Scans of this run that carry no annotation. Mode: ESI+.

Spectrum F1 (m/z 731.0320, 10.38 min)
[727.9929,100];[727.4913,92];[157.1267,73];[728.4885,65];[87.0463,31];
[729.0086,29];[117.0938,19];[215.1740,19];[99.0834,16];[175.1374,16];
[115.0783,15];[226.9563,15];[371.2461,14];[158.9687,13];[711.0124,13];
[233.1811,12];[429.2938,12];[731.0224,11];[727.9189,11];[729.4996,10];
[527.3654,9]

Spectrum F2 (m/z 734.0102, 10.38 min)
[734.0100,100];[157.1244,16];[226.9577,10];[99.0841,9];[158.1306,4];
[215.1682,4];[158.9697,4];[643.4615,4];[429.2900,3];[117.0941,3];
[710.5068,3];[487.3366,3];[371.2493,3];[711.5131,3];[115.0781,3];
[731.5320,3];[81.0345,2];[90.9802,2];[216.9292,2];[710.9982,2]

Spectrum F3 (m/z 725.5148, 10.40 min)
[725.5135,100];[447.3059,15];[467.3200,15];[389.2569,13];[157.1252,13];
[438.3012,13];[679.4684,12];[380.2557,11];[496.3471,11];[525.3662,11];
[409.2781,10];[87.0447,9];[216.9273,9];[117.0945,8];[351.2334,8];
[505.3476,8];[157.1094,8];[175.1383,8];[621.4292,8];[563.3893,8];
[467.8272,7];[226.9555,7]

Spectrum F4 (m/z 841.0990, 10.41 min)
[87.0462,100];[203.1322,51];[200.1277,17];[226.9583,16];[233.1813,16];
[175.1379,15];[258.1706,14];[117.0944,13];[145.0910,13];[229.1506,12];
[841.0988,12];[261.1776,11];[319.2245,11];[820.5825,8];[157.1267,8];
[417.2514,8];[573.3711,6];[158.9682,6];[159.1428,6];[287.1943,6];
[707.4604,6];[99.0851,6]

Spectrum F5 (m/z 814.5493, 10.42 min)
[814.5554,100];[87.0469,19];[226.9570,9];[203.1344,8];[475.2938,5];
[200.1237,4];[573.3779,3];[812.5734,3];[791.5587,3];[733.5142,3]

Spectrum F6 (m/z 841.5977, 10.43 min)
[87.0458,100];[203.1328,37];[261.1764,15];[226.9562,14];[145.0898,12];
[200.1271,12];[319.2207,9];[841.6024,9];[117.0919,9];[229.1497,8];
[175.1362,6];[233.1807,6];[258.1732,6];[417.2558,5];[533.3367,5];
[475.2934,5];[341.2046,4];[359.2086,4];[591.3830,4];[157.1223,4];
[821.5674,4];[255.1635,4]

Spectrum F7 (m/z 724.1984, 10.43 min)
[447.3015,100];[87.0456,94];[409.2767,71];[496.3427,68];[467.3174,66];
[175.1392,64];[679.4724,62];[621.4277,61];[216.9276,57];[226.9552,53];
[389.2565,53];[505.3484,51];[233.1817,50];[157.1264,49];[117.0947,48];
[186.1285,38];[525.3619,38];[115.0782,37];[371.2516,36];[554.3887,35];
[563.3872,31];[380.2512,30]

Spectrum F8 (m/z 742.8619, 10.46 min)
[87.0464,100];[117.0951,67];[203.1331,66];[467.3166,56];[233.1807,53];
[175.1361,43];[505.3416,43];[389.2629,37];[737.5252,33];[81.0326,31];
[186.1285,30];[725.5018,29];[313.2076,29];[467.8238,27];[417.2559,26];
[380.2576,26];[216.9304,25];[261.1743,24];[322.2102,23];[447.3033,23];
[200.1282,22];[496.3438,21]

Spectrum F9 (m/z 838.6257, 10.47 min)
[87.0460,100];[203.1323,39];[200.1279,22];[117.0938,19];[261.1752,15];
[226.9575,12];[145.0907,11];[229.1457,10];[157.1264,10];[88.0499,9];
[233.1791,9];[649.4242,8];[175.1391,8];[319.2162,8];[399.2443,7];
[362.9337,7];[81.0331,6];[707.4660,6];[417.2585,6];[216.9302,5];
[341.1970,5];[783.2095,5]

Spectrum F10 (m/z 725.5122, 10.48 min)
[725.5136,100];[438.3009,15];[380.2571,14];[87.0440,12];[505.3459,12];
[226.9569,11];[409.2781,11];[679.4751,10];[389.2596,10];[438.8011,10];
[467.8199,10];[117.0938,10];[447.3007,9];[496.3434,9];[563.3869,9];
[621.4297,8];[233.1819,8];[467.3229,7];[331.2199,7];[216.9244,7];
[158.9712,6];[409.7769,6]

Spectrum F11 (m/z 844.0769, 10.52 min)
[844.0770,100];[87.0460,23];[203.1317,10];[261.1776,6];[841.6049,5];
[226.9579,3];[200.1263,3];[841.0955,3];[81.0346,2];[841.2593,2];
[175.1397,2];[417.2594,2];[145.0903,2];[475.3044,2];[591.3878,2];
[157.1272,2];[823.5469,2];[255.1576,2];[649.4279,2];[840.9207,2];
[359.2139,2];[842.1000,2]

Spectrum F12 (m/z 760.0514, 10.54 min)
[757.0146,100];[756.5158,76];[157.1260,54];[757.5165,44];[226.9566,44];
[216.9265,23];[177.1216,19];[206.1473,17];[758.0154,17];[117.0920,16];
[235.1695,15];[215.1703,12];[158.1296,12];[99.0829,11];[727.4954,11];
[90.9780,10];[158.9685,10];[420.8923,9];[273.2131,9];[233.1846,8];
[758.5147,8];[218.9230,7]

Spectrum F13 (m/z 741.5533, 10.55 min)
[87.0471,100];[737.5125,29];[175.1366,27];[447.3060,26];[200.1268,25];
[438.3004,25];[203.1323,25];[380.2549,25];[409.2788,25];[496.3405,24];
[117.0950,22];[505.3449,20];[145.0899,20];[554.3817,20];[233.1828,19];
[621.4394,19];[679.4766,19];[467.3136,19];[438.7991,19];[467.8219,18];
[738.5250,18];[261.1776,17]

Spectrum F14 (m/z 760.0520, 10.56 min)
[757.0112,100];[756.5101,87];[157.1264,85];[226.9555,56];[757.5101,56];
[216.9267,29];[99.0823,27];[87.0469,16];[158.9690,14];[740.0365,14];
[352.9091,13];[177.1224,13];[215.1715,13];[175.1397,12];[758.0112,12];
[233.1798,12];[727.4855,12];[420.8936,11];[757.9633,11];[115.0784,10];
[90.9768,10];[760.0417,9]

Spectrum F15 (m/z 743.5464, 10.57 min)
[87.0454,100];[409.2763,58];[200.1265,57];[467.3213,50];[438.2975,48];
[117.0942,47];[389.2567,47];[737.5196,44];[186.1294,43];[563.3890,42];
[741.5000,42];[175.1349,39];[679.4731,37];[261.1792,36];[313.2061,34];
[203.1317,33];[621.4351,33];[233.1795,32];[216.9280,29];[554.3753,28];
[622.4355,28];[417.2543,28]

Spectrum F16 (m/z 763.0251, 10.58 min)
[763.0311,100];[226.9558,19];[157.1256,18];[215.1684,7];[216.9310,7];
[99.0843,6];[158.9693,5];[759.8679,4];[744.1783,4];[740.0226,4];
[739.5248,3];[744.8598,3];[206.1422,3];[353.2434,3];[87.0454,3];
[218.9234,3];[745.5011,3];[429.2897,3];[115.0817,3];[760.5453,3];
[117.0983,2];[371.2498,2]

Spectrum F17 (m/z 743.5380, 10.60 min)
[87.0459,100];[438.3004,51];[447.3015,47];[467.3219,43];[203.1317,42];
[117.0944,38];[380.2516,37];[409.2766,36];[563.3849,36];[175.1363,34];
[737.5233,34];[261.1758,33];[81.0329,33];[200.1270,32];[233.1799,32];
[621.4210,31];[554.3895,31];[742.0105,31];[389.2650,31];[115.0788,30];
[583.4049,29];[496.3454,28]

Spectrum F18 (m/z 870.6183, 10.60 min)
[87.0462,100];[203.1329,51];[200.1259,24];[261.1766,22];[117.0930,22];
[145.0895,19];[870.6148,15];[226.9574,13];[175.1360,12];[341.2024,10];
[417.2498,9];[707.4739,8];[229.1477,8];[399.2400,8];[868.1390,7];
[233.1830,7];[475.2993,6];[319.2125,6];[157.1267,6];[159.1439,6];
[171.1038,6];[204.1379,5]

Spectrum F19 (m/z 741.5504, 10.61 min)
[87.0464,100];[117.0944,44];[525.3648,38];[175.1387,37];[438.2951,34];
[380.2537,34];[467.3167,34];[409.2721,33];[233.1798,32];[447.3047,32];
[679.4722,27];[157.1255,25];[496.3417,25];[505.3461,22];[554.3766,21];
[203.1324,21];[200.1281,20];[738.5219,20];[621.4327,19];[737.5040,19];
[417.2576,19];[115.0781,17]

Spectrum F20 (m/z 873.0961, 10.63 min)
[873.0984,100];[87.0459,17];[203.1332,9];[870.6207,7];[200.1272,6];
[870.1122,5];[261.1749,4];[341.1997,3];[145.0885,3];[226.9571,3];
[871.1266,3];[229.1470,2];[417.2550,2];[157.1281,2];[204.1360,2];
[117.0949,2];[823.5626,2];[258.1675,2];[457.2775,1];[475.2965,1];
[591.3707,1];[533.3362,1]

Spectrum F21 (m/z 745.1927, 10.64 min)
[745.1940,100];[87.0454,15];[438.3002,12];[737.5135,11];[496.3437,11];
[447.3031,11];[679.4730,10];[117.0936,10];[409.2764,10];[467.8173,9];
[389.2610,8];[175.1368,8];[563.3854,8];[621.4279,7];[525.3640,7];
[467.3195,7];[496.8505,6];[226.9563,6];[186.1293,6];[371.2483,6];
[342.2320,6];[81.0314,5]

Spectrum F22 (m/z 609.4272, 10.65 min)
[609.4269,100];[200.9587,12];[117.0951,9];[505.3466,8];[216.9284,7];
[607.4039,7];[87.0440,6];[438.2977,6];[233.1763,5];[226.9543,4];
[588.3928,4];[389.2598,4];[90.9778,4];[563.3948,4];[175.1374,4]

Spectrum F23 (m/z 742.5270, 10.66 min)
[117.0943,100];[87.0461,100];[447.3012,84];[467.3187,81];[438.2979,80];
[409.2743,69];[737.5168,67];[175.1373,65];[99.0823,62];[186.1275,61];
[621.4340,61];[679.4736,60];[313.2083,60];[525.3625,58];[563.3942,58];
[380.2552,57];[389.2583,56];[583.4064,56];[371.2521,56];[505.3351,52];
[203.1319,47];[233.1755,44]

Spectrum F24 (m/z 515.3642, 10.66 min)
[515.3648,100];[158.9693,11];[90.9776,7];[107.9688,7];[226.9552,6];
[513.3544,5];[243.9446,5]

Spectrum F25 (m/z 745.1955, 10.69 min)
[745.1951,100];[438.2983,12];[87.0463,9];[467.8185,9];[621.4291,9];
[467.3185,9];[496.3441,8];[409.2792,7];[117.0926,7];[505.3419,7];
[380.2545,7];[380.7599,7];[554.3839,6];[496.8410,6];[737.5204,6];
[157.1263,6];[525.3634,6];[447.2967,6];[563.3914,5];[389.2567,5];
[738.5162,5];[175.1370,5]

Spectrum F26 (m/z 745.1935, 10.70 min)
[745.1951,100];[438.2956,12];[467.3200,12];[496.3401,11];[87.0459,11];
[409.2766,11];[447.3051,10];[505.3443,10];[525.3624,10];[380.2523,9];
[467.8227,8];[737.5156,8];[679.4671,8];[389.2614,7];[175.1370,7];
[313.2020,6];[554.3907,6];[117.0942,6];[496.8457,6];[621.4326,6];
[233.1798,5];[215.1486,5]

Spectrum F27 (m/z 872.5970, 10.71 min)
[872.5952,100];[87.0461,29];[226.9586,7];[200.1259,7];[203.1309,6];
[261.1765,5];[216.9270,4];[145.0912,4];[870.1241,3];[870.6183,3];
[258.1696,3];[204.1372,3];[117.0907,3];[362.9369,3];[229.1460,2];
[849.5938,2];[417.2451,2]

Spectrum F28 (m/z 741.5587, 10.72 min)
[87.0462,100];[447.3030,86];[467.3210,81];[175.1371,80];[117.0941,71];
[438.2953,71];[389.2545,68];[409.2718,63];[679.4788,61];[505.3454,60];
[621.4222,60];[563.3879,59];[496.3417,59];[380.2548,52];[157.1283,46];
[737.5111,46];[525.3603,46];[738.5213,43];[115.0785,42];[583.9089,39];
[467.8233,39];[409.7774,38]

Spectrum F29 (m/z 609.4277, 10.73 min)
[609.4260,100];[447.3000,8];[200.9563,7];[467.3222,6];[87.0461,6];
[409.2710,6];[389.2580,5];[351.2343,5];[438.2934,5];[117.0925,5];
[505.3443,4];[135.0062,3];[606.4282,3];[607.4269,3];[99.0816,3];
[371.2463,3];[158.9694,3];[467.8326,3];[255.1645,3];[564.3804,3];
[563.3787,3];[233.1781,3]

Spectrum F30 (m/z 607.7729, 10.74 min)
[200.9567,100];[605.4070,98];[604.4246,76];[313.2038,75];[447.2998,70];
[186.1270,65];[90.9805,53];[158.9685,49];[389.2615,48];[117.0932,46];
[233.1796,46];[505.3425,46];[226.9572,44];[467.3177,44];[175.1387,43];
[87.0434,41];[371.2501,37];[380.2522,37]

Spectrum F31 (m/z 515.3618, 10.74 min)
[515.3642,100];[90.9783,11];[107.9689,10];[158.9666,6];[243.9518,6];
[226.9580,6];[175.0406,5]

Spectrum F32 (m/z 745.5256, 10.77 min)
[745.5274,100];[467.3199,18];[438.2999,17];[496.3411,15];[409.2758,14];
[380.2572,12];[447.3016,12];[505.3451,12];[737.5132,11];[389.2579,11];
[87.0466,11];[621.4308,10];[438.7985,10];[525.3617,10];[117.0938,9];
[467.8248,9];[679.4707,9];[563.3871,9];[157.1253,9];[554.3837,8];
[371.2508,7];[738.5116,7]

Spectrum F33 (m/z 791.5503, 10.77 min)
[791.5494,100];[157.1265,12];[226.9571,11];[99.0812,6];[158.9682,5];
[745.1931,5];[371.2485,4];[218.9251,4];[215.1695,3];[87.0445,3];
[352.9005,3];[744.8304,3];[177.1226,3];[745.5369,3];[216.9281,3];
[789.0634,3];[197.1190,2];[362.9313,2]

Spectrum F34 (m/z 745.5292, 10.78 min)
[745.5303,100];[438.2979,19];[496.3408,17];[409.2755,15];[737.5120,14];
[380.2556,13];[389.2575,11];[679.4727,11];[467.3199,11];[87.0468,11];
[467.8206,10];[621.4305,10];[447.3008,10];[117.0938,10];[563.3858,8];
[525.3615,8];[175.1377,8];[505.3415,8];[554.3809,8];[313.2061,8];
[496.8427,7];[233.1781,7]

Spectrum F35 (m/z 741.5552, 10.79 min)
[621.4327,100];[409.2782,96];[737.5193,96];[438.2997,95];[117.0941,92];
[467.3182,91];[496.3384,87];[525.3613,83];[447.3046,82];[380.2540,81];
[389.2603,78];[679.4704,72];[175.1364,61];[505.3428,60];[563.3864,59];
[467.8217,58];[186.1274,55];[157.1261,52];[87.0458,52];[157.1086,50];
[233.1799,48];[438.7982,47]

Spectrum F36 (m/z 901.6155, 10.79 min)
[901.6181,100];[87.0457,19];[203.1316,12];[200.1257,7];[899.1343,7];
[899.6465,6];[145.0894,5];[226.9579,4];[261.1753,4];[175.1374,3];
[319.2200,3];[117.0937,3];[229.1487,2];[158.9692,2];[341.1966,2];
[81.0341,2];[430.9241,2];[899.3093,2];[204.1382,2];[475.3009,2];
[679.4819,1];[399.2557,1]

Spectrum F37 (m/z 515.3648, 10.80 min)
[515.3640,100];[158.9683,15];[226.9581,14];[107.9678,10];[175.0385,8];
[175.9578,5];[128.9541,5];[513.3511,4];[242.9292,4]

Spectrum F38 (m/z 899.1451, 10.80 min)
[87.0462,100];[203.1320,48];[226.9569,22];[899.1440,19];[229.1498,19];
[145.0888,19];[200.1268,18];[261.1762,17];[117.0960,14];[399.2404,10];
[157.1239,9];[319.2196,8];[81.0348,8];[233.1755,8];[175.1358,8];
[255.1621,7];[341.2009,7];[359.2106,7];[417.2530,6];[216.9270,6];
[823.5753,6];[316.2180,5]

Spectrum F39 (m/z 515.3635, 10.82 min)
[515.3643,100];[226.9557,17];[158.9686,14];[107.9687,9];[90.9786,5];
[175.0385,4];[513.3587,4]

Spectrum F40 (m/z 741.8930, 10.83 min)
[409.2778,100];[438.2941,91];[467.3188,91];[447.3041,78];[525.3589,67];
[737.5242,60];[621.4250,60];[117.0939,59];[679.4714,58];[505.3439,55];
[389.2600,51];[525.8647,50];[87.0467,46];[157.1259,46];[496.3385,45];
[583.3990,45];[467.8231,43];[175.1369,42];[563.3813,42];[438.8006,38];
[738.5237,36];[409.7743,34]

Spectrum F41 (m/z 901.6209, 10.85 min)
[901.6154,100];[87.0460,21];[203.1320,12];[226.9580,8];[200.1267,7];
[899.6396,5];[899.1329,5];[229.1479,3];[145.0902,3];[117.0922,3];
[430.9254,3];[417.2587,3];[261.1788,3];[258.1695,2];[175.1376,2];
[81.0308,2];[765.5101,2];[216.9270,2];[475.3051,2];[233.1721,2];
[319.2165,2];[362.9250,1]

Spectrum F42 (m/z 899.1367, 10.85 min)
[87.0457,100];[203.1322,51];[226.9545,38];[899.1448,35];[200.1263,32];
[261.1765,26];[233.1794,26];[175.1370,25];[99.0838,20];[258.1705,20];
[216.9277,18];[319.2171,15];[204.1382,13];[420.8976,13];[145.0901,13];
[229.1463,12];[309.2841,12];[341.1949,12];[399.2514,11];[117.0901,11];
[417.2560,11];[896.6511,9]

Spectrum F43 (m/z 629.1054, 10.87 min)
[629.1068,100];[226.9582,13];[218.9227,10];[505.3378,7];[158.9684,7];
[621.4255,6];[447.2971,6];[563.3842,5];[371.2458,5];[117.0924,5];
[389.2551,4];[331.2195,4];[525.3569,4];[625.9164,4];[175.1346,4];
[313.2028,4];[233.1798,3];[467.8102,3]

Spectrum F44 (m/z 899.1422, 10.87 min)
[87.0458,100];[226.9554,39];[203.1324,38];[145.0895,35];[200.1260,29];
[352.9050,28];[899.1443,26];[216.9273,23];[229.1479,21];[157.1270,17];
[261.1737,17];[362.9340,16];[420.8966,15];[319.2157,14];[117.0939,13];
[99.0849,12];[175.1356,12];[258.1656,11];[341.2061,10];[399.2417,10]

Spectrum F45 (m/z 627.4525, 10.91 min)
[226.9570,100];[216.9258,78];[158.9674,56];[563.3857,41];[409.2755,35];
[90.9790,32];[496.3406,32];[447.2980,30];[438.3011,23];[621.4233,22];
[625.4132,21];[389.2525,20];[218.9248,19];[505.3430,19];[467.3212,17];
[117.0905,17];[438.8002,17];[554.3838,16];[496.8296,15];[619.4122,15];
[80.9520,14];[625.2958,13]

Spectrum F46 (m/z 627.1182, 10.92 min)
[226.9559,100];[216.9256,54];[158.9696,29];[447.3077,26];[563.3825,22];
[621.4415,20];[389.2569,20];[117.0936,18];[380.2555,16];[409.2732,15];
[496.8426,14];[505.3426,14];[90.9803,13];[218.9242,13];[625.4128,13];
[313.2093,12];[624.0493,11];[467.3228,11];[603.4272,11];[215.1504,10];
[438.7973,10];[438.3019,10]

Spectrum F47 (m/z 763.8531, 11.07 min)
[763.8568,100];[87.0452,35];[226.9560,32];[745.1954,15];[352.9041,12];
[216.9252,12];[200.1254,11];[261.1749,10];[117.0936,9];[203.1350,9];
[157.1276,8];[145.0886,8];[417.2600,8];[467.3199,8];[158.9652,7];
[744.8603,7];[218.9223,7];[175.1350,6];[745.8544,6];[748.1890,6];
[233.1836,6];[313.2030,5]

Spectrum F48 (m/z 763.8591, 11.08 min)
[763.8566,100];[226.9557,41];[87.0463,25];[745.1913,17];[216.9238,16];
[745.5319,14];[744.8549,13];[203.1311,12];[229.1465,10];[117.0945,10];
[475.2982,8];[158.9675,8];[341.1999,7];[175.1357,6];[200.1254,6];
[533.3401,5];[655.4470,5];[81.0328,5];[157.1245,5];[255.1627,4];
[467.3169,4];[422.8823,4]

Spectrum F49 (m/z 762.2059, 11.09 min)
[226.9557,100];[87.0455,67];[216.9257,41];[200.1265,30];[203.1297,26];
[117.0915,23];[352.9069,23];[90.9786,21];[158.9663,20];[417.2581,19];
[233.1767,17];[707.4666,17];[467.3159,15];[99.0832,14];[175.1369,13];
[145.0873,13];[291.2182,13];[420.8877,13];[218.9233,12];[745.1943,12];
[496.8349,12];[423.2826,12]

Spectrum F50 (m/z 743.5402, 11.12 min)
[409.2754,100];[438.2942,88];[737.5176,62];[679.4762,57];[563.3865,56];
[741.5082,50];[216.9269,50];[389.2617,48];[525.3531,47];[467.3192,45];
[505.3423,45];[621.4290,45];[331.2131,42];[447.2973,40];[186.1270,40];
[409.7731,37];[200.9568,36];[583.3859,35];[467.8141,32];[175.1358,32];
[226.9543,31];[438.8005,29]

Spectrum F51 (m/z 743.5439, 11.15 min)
[737.5152,100];[226.9565,75];[447.3027,61];[467.3155,57];[496.3429,54];
[679.4822,54];[741.5018,53];[554.3884,48];[87.0467,46];[117.0934,44];
[409.7809,42];[505.3392,41];[742.0061,38];[438.2949,38];[175.1339,37];
[233.1805,36];[99.0837,36];[525.3604,36];[203.1316,35];[389.2505,31];
[200.9569,29];[438.7885,29]

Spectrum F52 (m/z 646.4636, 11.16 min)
[389.2606,100];[87.0468,61];[505.3419,56];[447.2946,54];[175.1373,48];
[117.0922,47];[226.9567,47];[563.3891,40];[621.4285,39];[157.1078,36];
[438.2886,35];[157.1246,31];[467.3175,30];[158.9673,30];[331.2182,29];
[81.0322,28];[233.1724,26];[409.2720,26];[496.8434,26];[438.8040,25];
[203.1342,25];[255.1600,25]

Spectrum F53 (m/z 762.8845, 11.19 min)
[226.9550,100];[87.0463,79];[158.9673,44];[216.9252,36];[203.1309,30];
[81.0339,24];[261.1758,23];[117.0921,22];[496.3335,22];[200.1252,21];
[744.8508,21];[394.2467,19];[258.1685,18];[175.1354,18];[679.4703,17];
[341.1989,17];[748.5187,16];[362.9343,15];[591.3793,15];[505.3454,14];
[438.7978,14];[447.3008,14]

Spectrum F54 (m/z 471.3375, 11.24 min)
[471.3369,100]

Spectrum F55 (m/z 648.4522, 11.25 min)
[648.4516,100];[447.2988,7];[226.9552,6];[438.2981,5];[389.2583,5];
[563.3828,5];[505.3435,5];[621.4263,5];[467.3208,4];[117.0921,4];
[380.2524,4];[646.4385,4];[409.2720,3];[87.0455,3];[646.9384,3];
[158.9660,3];[233.1776,3];[313.2049,3];[409.7813,3];[186.1291,2];
[351.2352,2];[331.2163,2]

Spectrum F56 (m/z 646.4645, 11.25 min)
[621.4279,100];[389.2566,84];[409.2715,74];[117.0938,74];[447.3004,67];
[467.3172,59];[438.2958,55];[505.3435,45];[158.9683,43];[563.3865,41];
[175.1387,39];[371.2500,33];[226.9580,32];[87.0455,31];[622.4257,31];
[554.3771,31];[525.3632,31];[496.3373,30];[313.2049,28];[157.1228,28];
[186.1270,26];[525.8602,26]

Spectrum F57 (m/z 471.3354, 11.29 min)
[471.3345,100];[134.0206,6]

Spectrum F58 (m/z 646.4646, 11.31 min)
[505.3428,100];[447.2977,95];[563.3844,95];[87.0464,92];[226.9577,80];
[438.2938,76];[409.2702,74];[175.1353,64];[621.4260,61];[389.2552,60];
[467.3125,57];[158.9669,49];[438.8008,42];[622.4347,42];[117.0911,41];
[496.3368,39];[313.2030,38];[157.1268,37];[380.2508,36];[467.8202,35];
[371.2443,34];[632.4440,34]

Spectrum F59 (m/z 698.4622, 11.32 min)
[226.9547,100];[698.4567,80];[158.9674,22];[87.0431,14];[218.9230,11];
[696.4810,10];[362.9321,8];[294.9459,7];[696.7359,7];[675.9675,7];
[90.9769,6];[676.4644,6];[216.9278,5]

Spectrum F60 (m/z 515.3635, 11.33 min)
[515.3633,100];[226.9534,16];[158.9661,14];[90.9788,9];[243.9465,7];
[513.3445,6];[107.9712,4];[242.9289,4]

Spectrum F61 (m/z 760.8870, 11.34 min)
[226.9552,100];[87.0462,57];[438.2919,54];[525.3586,45];[496.3387,44];
[409.2746,43];[467.3132,43];[758.0087,40];[447.3043,38];[496.8368,37];
[175.1359,36];[757.5128,35];[505.3370,34];[563.3803,32];[737.5048,32];
[216.9260,31];[244.1713,24];[380.2543,24];[757.0047,24];[554.3886,23];
[583.4105,22];[409.7713,21]

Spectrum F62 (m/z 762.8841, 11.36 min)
[226.9556,100];[496.3387,65];[438.2952,62];[216.9260,61];[409.2722,60];
[175.1349,49];[117.0931,48];[87.0462,48];[737.5117,42];[99.0812,41];
[467.8232,40];[380.2485,39];[554.3833,39];[200.1260,35];[467.3120,35];
[438.7986,32];[447.2997,32];[186.1276,32];[525.3593,31];[506.3479,31];
[351.2257,31];[505.3351,30]

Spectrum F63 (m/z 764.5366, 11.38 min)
[764.5362,100];[226.9562,16];[438.2922,9];[679.4689,9];[409.2733,8];
[496.3350,8];[87.0456,8];[467.3178,7];[762.5215,7];[447.2972,6];
[99.0811,6];[389.2579,5];[763.0269,5];[737.5135,5];[380.2493,5];
[117.0923,5];[467.8121,5];[496.8400,4];[554.3773,4];[216.9246,4];
[525.3566,4];[438.7972,4]

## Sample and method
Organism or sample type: Mus musculus
Acquired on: maXis
Preparation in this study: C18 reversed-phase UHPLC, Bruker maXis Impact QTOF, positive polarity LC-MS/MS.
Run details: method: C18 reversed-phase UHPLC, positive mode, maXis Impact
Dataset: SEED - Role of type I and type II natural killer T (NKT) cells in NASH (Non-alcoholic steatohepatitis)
